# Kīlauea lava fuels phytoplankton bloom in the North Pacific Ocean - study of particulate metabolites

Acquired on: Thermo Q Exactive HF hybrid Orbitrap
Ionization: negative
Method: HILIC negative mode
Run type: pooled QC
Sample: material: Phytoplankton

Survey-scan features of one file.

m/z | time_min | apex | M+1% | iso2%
61.0169 | 4.14 | 4.7e5 | - | -
61.9871 | 4.16 | 3.1e6 | - | -
60.9830 | 4.16 | 7.1e5 | - | -
60.9672 | 4.18 | 3.9e5 | - | -
61.0170 | 4.19 | 6.2e5 | - | -
110.9747 | 4.22 | 8.4e5 | - | -
106.0400 | 4.24 | 4.8e5 | - | -
60.9829 | 4.32 | 5.3e5 | - | -
82.9530 | 4.33 | 5.1e5 | - | -
106.0400 | 4.35 | 7.7e5 | - | -
61.1147 | 4.42 | 3.8e5 | - | -
60.8694 | 4.42 | 3.7e5 | - | -
106.0400 | 4.56 | 8.7e5 | - | -
61.9871 | 4.58 | 2.9e6 | - | -
61.0006 | 4.60 | 6.8e5 | - | -
60.9831 | 4.63 | 6.0e5 | - | -
134.0463 | 4.64 | 8.1e5 | - | -
61.9871 | 4.67 | 2.9e6 | - | -
61.0170 | 4.67 | 4.2e5 | - | -
106.0400 | 4.70 | 6.5e5 | - | -
61.1147 | 4.77 | 4.5e5 | - | -
60.8695 | 4.77 | 4.1e5 | - | -
60.9829 | 4.78 | 5.8e5 | - | -
61.0007 | 4.83 | 5.9e5 | - | -
60.9832 | 4.92 | 5.9e5 | - | -
61.1146 | 4.98 | 4.1e5 | - | -
60.9831 | 5.12 | 6.0e5 | - | -
61.0011 | 5.14 | 4.3e5 | - | -
61.1146 | 5.23 | 4.1e5 | - | -
60.8695 | 5.23 | 3.8e5 | - | -
126.9041 | 5.26 | 7.5e6 | - | -
316.7397 | 5.26 | 4.9e5 | - | -
215.8377 | 5.28 | 5.2e5 | - | -
61.0170 | 5.28 | 4.4e5 | - | -
60.0080 | 5.30 | 1.2e6 | - | -
61.9871 | 5.40 | 1.2e7 | - | -
146.9652 | 5.45 | 5.3e5 | - | -
61.0170 | 5.48 | 3.7e5 | - | -
61.0007 | 5.57 | 6.1e5 | - | -
60.9831 | 5.67 | 5.8e5 | - | -
106.0400 | 5.71 | 1.2e6 | - | -
107.0353 | 5.71 | 4.0e5 | - | -
179.0869 | 5.74 | 1.1e6 | - | -
60.8694 | 5.76 | 4.1e5 | - | -
71.0127 | 5.76 | 3.8e5 | - | -
60.9673 | 5.76 | 3.5e5 | - | -
61.0169 | 5.77 | 5.6e5 | - | -
61.1147 | 5.77 | 4.3e5 | - | -
60.8695 | 5.82 | 3.8e5 | - | -
60.9831 | 5.84 | 6.0e5 | - | -
61.9871 | 5.91 | 3.4e6 | - | -
60.9828 | 5.98 | 5.6e5 | - | -
60.9830 | 6.02 | 6.1e5 | - | -
60.8695 | 6.02 | 3.3e5 | - | -
61.9871 | 6.06 | 3.1e6 | - | -
106.0400 | 6.09 | 1.1e6 | - | -
107.0353 | 6.09 | 5.0e5 | - | -
61.0170 | 6.10 | 4.7e5 | - | -
61.9871 | 6.15 | 3.1e6 | - | -
106.0400 | 6.26 | 3.3e6 | - | -
83.0239 | 6.26 | 8.9e5 | - | -
107.0352 | 6.26 | 8.7e5 | - | -
109.0397 | 6.26 | 5.4e5 | - | -
60.8694 | 6.27 | 3.8e5 | - | -
61.1147 | 6.30 | 4.3e5 | - | -
60.9829 | 6.34 | 6.0e5 | - | -
61.9871 | 6.37 | 3.1e6 | - | -
94.9795 | 6.38 | 9.4e6 | 1 | 1
89.0233 | 6.43 | 3.5e5 | - | -
106.0400 | 6.46 | 5.6e5 | - | -
60.9831 | 6.49 | 6.5e5 | - | -
61.0012 | 6.49 | 4.6e5 | - | -
61.9871 | 6.51 | 3.4e6 | - | -
61.9871 | 6.57 | 3.1e6 | - | -
61.9871 | 6.63 | 3.2e6 | - | -
60.9830 | 6.72 | 5.9e5 | - | -
61.0016 | 6.74 | 3.6e5 | - | -
60.8695 | 6.75 | 4.0e5 | - | -
61.9871 | 6.77 | 3.1e6 | - | -
87.0440 | 6.85 | 3.9e5 | - | -
61.9871 | 6.92 | 3.3e6 | - | -
60.9830 | 6.95 | 5.5e5 | - | -
83.0239 | 6.95 | 3.8e5 | - | -
560.8768 | 7.00 | 5.7e5 | - | -
60.9670 | 7.00 | 3.2e5 | - | -
106.0400 | 7.09 | 9.3e5 | - | -
107.0353 | 7.09 | 3.4e5 | - | -
61.9871 | 7.14 | 3.0e6 | - | -
61.1147 | 7.14 | 4.6e5 | - | -
60.8695 | 7.14 | 4.3e5 | - | -
61.9871 | 7.22 | 3.1e6 | - | -
61.0170 | 7.28 | 3.7e5 | - | -
61.9871 | 7.29 | 3.1e6 | - | -
60.9831 | 7.31 | 5.2e5 | - | -
169.0977 | 7.31 | 3.7e5 | - | -
61.9871 | 7.37 | 3.5e6 | - | -
61.1147 | 7.41 | 4.0e5 | - | -
61.9871 | 7.46 | 3.5e6 | - | -
60.9829 | 7.52 | 6.5e5 | - | -
61.9871 | 7.54 | 3.1e6 | - | -
76.9689 | 7.57 | 1.7e6 | - | -
126.9971 | 7.57 | 7.8e5 | - | -
61.0007 | 7.57 | 6.6e5 | - | -
61.0170 | 7.59 | 4.7e5 | - | -
60.0080 | 7.62 | 2.1e6 | - | -
79.9562 | 7.63 | 4.2e5 | - | -
124.9905 | 7.65 | 8.0e6 | 3 | 24
60.9919 | 7.66 | 4.3e8 | 0 | 1
106.0400 | 7.66 | 1.2e6 | - | -
107.0352 | 7.66 | 4.5e5 | - | -
61.9952 | 7.68 | 6.5e6 | - | -
128.0344 | 7.68 | 1.2e6 | - | -
106.0400 | 7.77 | 9.9e5 | - | -
83.0240 | 7.77 | 3.9e5 | - | -
95.9791 | 7.79 | 4.4e5 | - | -
126.9862 | 7.82 | 3.4e5 | - | -
60.9831 | 7.83 | 7.7e5 | - | -
61.1147 | 7.83 | 4.6e5 | - | -
139.0157 | 7.87 | 4.2e5 | - | -
126.9972 | 7.88 | 1.2e6 | - | -
106.0400 | 7.90 | 8.6e5 | - | -
107.0353 | 7.90 | 3.8e5 | - | -
60.8694 | 7.90 | 3.7e5 | - | -
61.0006 | 7.91 | 6.3e5 | - | -
61.0170 | 7.93 | 5.0e5 | - | -
61.9871 | 7.97 | 3.0e6 | - | -
61.0171 | 7.99 | 4.4e5 | - | -
60.9672 | 8.00 | 3.2e5 | - | -
93.0335 | 8.04 | 4.4e5 | - | -
106.0400 | 8.08 | 6.2e5 | - | -
61.0015 | 8.13 | 3.9e5 | - | -
74.9926 | 8.14 | 5.1e5 | - | -
170.9963 | 8.19 | 6.9e5 | - | -
154.9466 | 8.25 | 1.6e6 | - | -
106.0400 | 8.27 | 1.3e6 | - | -
128.0344 | 8.27 | 6.6e5 | - | -
107.0353 | 8.27 | 4.3e5 | - | -
83.0240 | 8.27 | 3.6e5 | - | -
172.9574 | 8.28 | 2.6e6 | - | -
60.9826 | 8.28 | 4.0e5 | - | -
61.1146 | 8.33 | 4.3e5 | - | -
123.9011 | 8.34 | 4.4e5 | - | -
106.0400 | 8.37 | 4.9e5 | - | -
150.0414 | 8.40 | 1.6e6 | 5 | -
61.0006 | 8.42 | 5.8e5 | - | -
74.9926 | 8.46 | 5.6e5 | - | -
61.0170 | 8.59 | 4.1e5 | - | -
61.1147 | 8.62 | 3.8e5 | - | -
106.0400 | 8.63 | 4.5e5 | - | -
60.8694 | 8.77 | 4.3e5 | - | -
390.8221 | 8.79 | 8.7e5 | - | -
61.0007 | 8.79 | 6.3e5 | - | -
254.8824 | 8.80 | 1.7e6 | - | -
106.0400 | 8.80 | 5.5e5 | - | -
299.6856 | 8.80 | 4.1e5 | - | -
394.8181 | 8.82 | 4.0e5 | - | -
290.0073 | 8.82 | 3.5e5 | - | -
280.7146 | 8.85 | 7.2e5 | - | -
392.8201 | 8.87 | 1.1e6 | - | -
61.1147 | 8.87 | 4.4e5 | - | -
266.7348 | 8.88 | 5.0e6 | - | -
178.8436 | 8.88 | 2.0e6 | - | -
262.7390 | 8.90 | 1.2e7 | - | -
142.9164 | 8.90 | 4.2e6 | 2 | -
278.7166 | 8.90 | 7.8e5 | - | -
60.9830 | 8.90 | 5.9e5 | - | -
158.8444 | 8.91 | 6.9e5 | - | -
78.9178 | 8.93 | 6.8e7 | - | -
264.7369 | 8.93 | 1.3e7 | - | -
180.8416 | 8.93 | 2.2e6 | - | -
160.8424 | 8.93 | 1.5e6 | - | -
298.6869 | 8.93 | 5.8e5 | - | -
162.8403 | 8.94 | 6.9e5 | - | -
80.9157 | 8.97 | 8.0e7 | - | -
224.7628 | 8.97 | 1.3e6 | - | -
220.7667 | 8.97 | 6.7e5 | - | -
332.8600 | 8.97 | 3.5e5 | - | -
260.7411 | 8.99 | 4.0e6 | 13 | -
222.7648 | 8.99 | 1.6e6 | - | -
303.6817 | 8.99 | 1.5e6 | - | -
265.7378 | 8.99 | 1.4e6 | - | -
267.7358 | 8.99 | 4.8e5 | - | -
292.0052 | 8.99 | 4.1e5 | - | -
106.0401 | 8.99 | 4.1e5 | - | -
263.7398 | 9.01 | 1.5e6 | - | -
140.9185 | 9.02 | 4.1e6 | - | -
268.7326 | 9.02 | 5.6e5 | - | -
252.8844 | 9.04 | 1.6e6 | - | -
305.6798 | 9.04 | 8.0e5 | - | -
221.8958 | 9.07 | 3.8e5 | - | -
300.6839 | 9.10 | 3.5e5 | - | -
169.8490 | 9.14 | 1.0e6 | - | -
167.8510 | 9.14 | 7.3e5 | - | -
61.0170 | 9.14 | 3.3e5 | - | -
171.8471 | 9.17 | 3.5e5 | - | -
184.8225 | 9.19 | 1.5e6 | - | -
182.8245 | 9.21 | 2.8e6 | - | -
180.8265 | 9.21 | 1.4e6 | - | -
60.9827 | 9.25 | 4.4e5 | - | -
90.9703 | 9.27 | 1.2e6 | - | -
106.0400 | 9.28 | 4.3e5 | - | -
337.9067 | 9.30 | 1.7e6 | - | -
339.9048 | 9.30 | 7.4e5 | - | -
116.9276 | 9.36 | 8.6e5 | - | -
154.9467 | 9.36 | 4.8e5 | - | -
194.9056 | 9.36 | 4.0e5 | - | -
61.9871 | 9.38 | 2.2e6 | - | -
172.9574 | 9.38 | 8.0e5 | - | -
61.0007 | 9.38 | 5.9e5 | - | -
114.9352 | 9.38 | 4.4e5 | - | -
165.0188 | 9.38 | 3.3e5 | - | -
123.9011 | 9.39 | 9.4e5 | - | -
74.9927 | 9.39 | 7.4e5 | - | -
348.8701 | 9.41 | 7.0e5 | - | -
125.8991 | 9.41 | 3.4e5 | - | -
106.0400 | 9.42 | 1.4e6 | - | -
107.0353 | 9.42 | 4.5e5 | - | -
109.0397 | 9.42 | 3.4e5 | - | -
346.8723 | 9.44 | 8.2e5 | - | -
61.0014 | 9.45 | 4.0e5 | - | -
169.8334 | 9.48 | 8.8e5 | - | -
167.8361 | 9.48 | 7.2e5 | - | -
171.8310 | 9.48 | 5.1e5 | - | -
60.9828 | 9.51 | 5.5e5 | - | -
253.0933 | 9.51 | 3.4e5 | - | -
132.8670 | 9.53 | 2.3e6 | - | -
92.9269 | 9.54 | 6.5e5 | - | -
289.0701 | 9.56 | 8.7e5 | 16 | 35
215.0327 | 9.56 | 4.9e5 | - | -
141.0662 | 9.57 | 3.7e5 | - | -
134.8938 | 9.61 | 2.7e6 | - | -
136.8908 | 9.61 | 8.2e5 | - | -
155.9104 | 9.62 | 2.1e6 | 12 | 80
159.9048 | 9.62 | 4.1e5 | - | -
132.8670 | 9.64 | 2.9e6 | - | -
60.9833 | 9.64 | 4.8e5 | - | -
174.8387 | 9.64 | 4.6e5 | - | -
60.8694 | 9.64 | 3.5e5 | - | -
230.9041 | 9.67 | 3.9e5 | - | -
134.8643 | 9.68 | 2.2e6 | - | -
129.8921 | 9.71 | 2.7e6 | - | -
61.0010 | 9.71 | 3.9e5 | - | -
166.0365 | 9.74 | 6.5e5 | - | -
209.9340 | 9.74 | 3.6e5 | - | -
61.9871 | 9.76 | 1.4e6 | - | -
78.9177 | 9.76 | 1.2e6 | - | -
208.9345 | 9.79 | 3.4e6 | - | -
132.8670 | 9.79 | 2.7e6 | - | -
210.9316 | 9.79 | 1.3e6 | - | -
136.8623 | 9.79 | 9.0e5 | - | -
330.9196 | 9.79 | 4.6e5 | 22 | -
106.0400 | 9.79 | 4.4e5 | - | -
258.9214 | 9.79 | 3.7e5 | - | -
312.9090 | 9.81 | 4.2e5 | 34 | 49
144.8689 | 9.82 | 1.8e6 | - | -
61.9871 | 9.85 | 1.4e6 | - | -
78.9177 | 9.85 | 1.1e6 | - | -
232.9248 | 9.87 | 2.0e6 | - | -
212.9399 | 9.87 | 6.4e5 | 14 | 80
286.9125 | 9.88 | 1.7e6 | - | -
155.0013 | 9.88 | 1.6e6 | - | -
310.9027 | 9.88 | 3.3e5 | - | -
246.0575 | 9.90 | 1.1e6 | - | -
288.9095 | 9.90 | 7.8e5 | - | -
292.8920 | 9.90 | 3.4e5 | - | -
364.8899 | 9.93 | 4.3e5 | 24 | 50
92.9269 | 9.95 | 1.4e6 | - | -
94.9240 | 9.95 | 1.0e6 | - | -
110.9250 | 9.95 | 4.8e5 | - | -
244.0829 | 9.98 | 8.6e6 | 11 | 1
133.8861 | 9.98 | 1.2e6 | - | -
144.8689 | 9.99 | 3.2e6 | - | -
61.9871 | 9.99 | 1.5e6 | - | -
150.0553 | 9.99 | 4.1e5 | 9 | -
197.8077 | 10.01 | 6.2e6 | - | -
195.8106 | 10.01 | 4.9e6 | - | -
160.8414 | 10.01 | 3.7e6 | - | -
162.8385 | 10.01 | 3.4e6 | - | -
78.9177 | 10.01 | 1.5e6 | - | -
164.8389 | 10.01 | 1.1e6 | - | -
162.8418 | 10.01 | 9.5e5 | - | -
166.8349 | 10.01 | 5.1e5 | - | -
61.9871 | 10.04 | 1.4e6 | - | -
94.9240 | 10.04 | 9.9e5 | - | -
106.0400 | 10.10 | 3.8e5 | - | -
144.8689 | 10.12 | 3.9e6 | - | -
132.8670 | 10.18 | 1.9e6 | - | -
197.8076 | 10.18 | 7.6e5 | - | -
195.8105 | 10.18 | 6.5e5 | - | -
160.8413 | 10.18 | 5.2e5 | - | -
162.8384 | 10.18 | 5.0e5 | - | -
199.8048 | 10.18 | 3.2e5 | - | -
78.9177 | 10.21 | 6.8e5 | - | -
196.0646 | 10.24 | 4.9e5 | - | -
289.0701 | 10.28 | 4.2e5 | - | -
217.0484 | 10.29 | 7.0e5 | - | -
248.0546 | 10.31 | 4.2e5 | - | -
160.8414 | 10.34 | 8.4e5 | - | -
162.8385 | 10.34 | 8.2e5 | - | -
197.8077 | 10.34 | 5.9e5 | - | -
195.8106 | 10.34 | 4.9e5 | - | -
167.0204 | 10.53 | 5.8e6 | 6 | 1
154.0172 | 10.53 | 8.6e5 | 5 | -
135.0290 | 10.60 | 4.8e5 | - | -
245.0435 | 10.63 | 1.1e6 | 7 | -
70.9449 | 10.71 | 1.1e6 | - | -
140.9750 | 10.71 | 4.3e5 | - | -
142.9721 | 10.71 | 4.1e5 | - | -
87.9715 | 10.71 | 3.7e5 | - | -
72.9420 | 10.73 | 9.5e5 | - | -
195.9758 | 10.73 | 3.3e5 | - | -
146.8659 | 10.76 | 6.2e6 | - | -
144.8689 | 10.76 | 5.9e6 | - | -
148.8630 | 10.76 | 2.2e6 | - | -
130.8883 | 10.78 | 5.2e7 | 11 | 42
128.8912 | 10.78 | 4.6e7 | 13 | -
134.8827 | 10.78 | 3.7e6 | 6 | 14
96.9687 | 10.78 | 3.0e6 | - | -
61.9871 | 10.78 | 1.8e6 | - | -
232.9248 | 10.78 | 1.3e6 | - | -
110.9250 | 10.78 | 9.9e5 | 9 | 87
286.9125 | 10.78 | 8.7e5 | - | -
126.9027 | 10.78 | 6.3e5 | - | -
256.7675 | 10.78 | 5.8e5 | - | -
288.9095 | 10.78 | 3.7e5 | - | -
258.7645 | 10.78 | 3.5e5 | - | -
208.9345 | 10.79 | 1.5e6 | - | -
98.9658 | 10.79 | 1.3e6 | - | -
155.9104 | 10.79 | 1.0e6 | - | -
157.9076 | 10.79 | 9.0e5 | - | -
174.8388 | 10.79 | 7.2e5 | - | -
312.9090 | 10.79 | 5.6e5 | - | -
330.9196 | 10.79 | 5.6e5 | - | -
210.9316 | 10.79 | 5.3e5 | - | -
172.8411 | 10.79 | 4.6e5 | - | -
162.8418 | 10.79 | 4.2e5 | - | -
164.8390 | 10.79 | 3.4e5 | - | -
108.9364 | 10.81 | 3.9e5 | - | -
60.9829 | 10.81 | 3.4e5 | - | -
80.9157 | 10.82 | 1.8e6 | - | -
78.9177 | 10.82 | 1.7e6 | - | -
92.9588 | 10.82 | 3.6e5 | - | -
169.8334 | 10.84 | 5.4e5 | - | -
167.8361 | 10.84 | 5.2e5 | - | -
61.9871 | 10.87 | 1.8e6 | - | -
106.0400 | 10.93 | 4.0e5 | - | -
60.9830 | 10.96 | 4.7e5 | - | -
123.9011 | 11.01 | 7.5e5 | - | -
106.0400 | 11.02 | 6.6e5 | - | -
107.0353 | 11.02 | 3.5e5 | - | -
78.9177 | 11.10 | 1.4e6 | - | -
61.0169 | 11.10 | 3.3e5 | - | -
124.0065 | 11.12 | 3.2e6 | 3 | 5
61.0005 | 11.12 | 4.8e5 | - | -
346.8724 | 11.14 | 7.8e5 | - | -
60.9832 | 11.14 | 4.8e5 | - | -
128.0316 | 11.17 | 8.3e5 | - | -
76.9689 | 11.18 | 8.0e5 | - | -
115.0027 | 11.18 | 7.4e5 | - | -
106.0400 | 11.20 | 3.2e5 | - | -
166.0537 | 11.31 | 7.7e5 | - | -
283.2647 | 11.33 | 6.5e5 | - | -
61.1147 | 11.33 | 3.8e5 | - | -
61.9871 | 11.35 | 1.7e6 | - | -
255.2334 | 11.35 | 1.0e6 | - | -
60.8695 | 11.41 | 3.6e5 | - | -
172.9574 | 11.46 | 5.9e5 | - | -
145.0611 | 11.53 | 4.2e5 | - | -
154.9467 | 11.54 | 3.8e5 | - | -
61.9871 | 11.56 | 1.6e6 | - | -
267.0727 | 11.57 | 3.2e6 | 10 | -
94.9795 | 11.62 | 4.7e6 | - | -
76.9689 | 11.62 | 9.2e5 | - | -
341.1095 | 11.62 | 5.7e5 | 15 | -
391.1236 | 11.62 | 3.9e5 | - | -
353.1499 | 11.63 | 2.2e6 | - | -
389.1268 | 11.63 | 1.2e6 | - | -
377.0863 | 11.63 | 3.3e5 | - | -
60.9830 | 11.67 | 5.9e5 | - | -
219.0509 | 11.67 | 5.8e5 | - | -
194.9056 | 11.70 | 5.0e5 | - | -
96.9687 | 11.71 | 1.1e6 | - | -
61.1147 | 11.78 | 3.6e5 | - | -
165.0188 | 11.82 | 8.8e5 | 11 | -
121.0286 | 11.82 | 4.3e5 | - | -
60.9829 | 11.84 | 5.3e5 | - | -
106.0401 | 11.87 | 6.5e5 | - | -
60.8695 | 11.90 | 3.9e5 | - | -
74.9927 | 11.94 | 1.5e6 | - | -
351.0417 | 11.95 | 9.9e5 | 14 | -
60.9829 | 11.98 | 5.0e5 | - | -
106.0400 | 12.03 | 6.8e5 | - | -
125.8992 | 12.03 | 4.0e5 | - | -
61.0170 | 12.05 | 3.7e5 | - | -
107.0353 | 12.05 | 3.3e5 | - | -
249.9769 | 12.14 | 4.3e5 | - | -
123.9011 | 12.16 | 8.9e5 | - | -
61.1147 | 12.24 | 3.8e5 | - | -
60.8695 | 12.24 | 3.4e5 | - | -
61.9871 | 12.28 | 1.5e6 | - | -
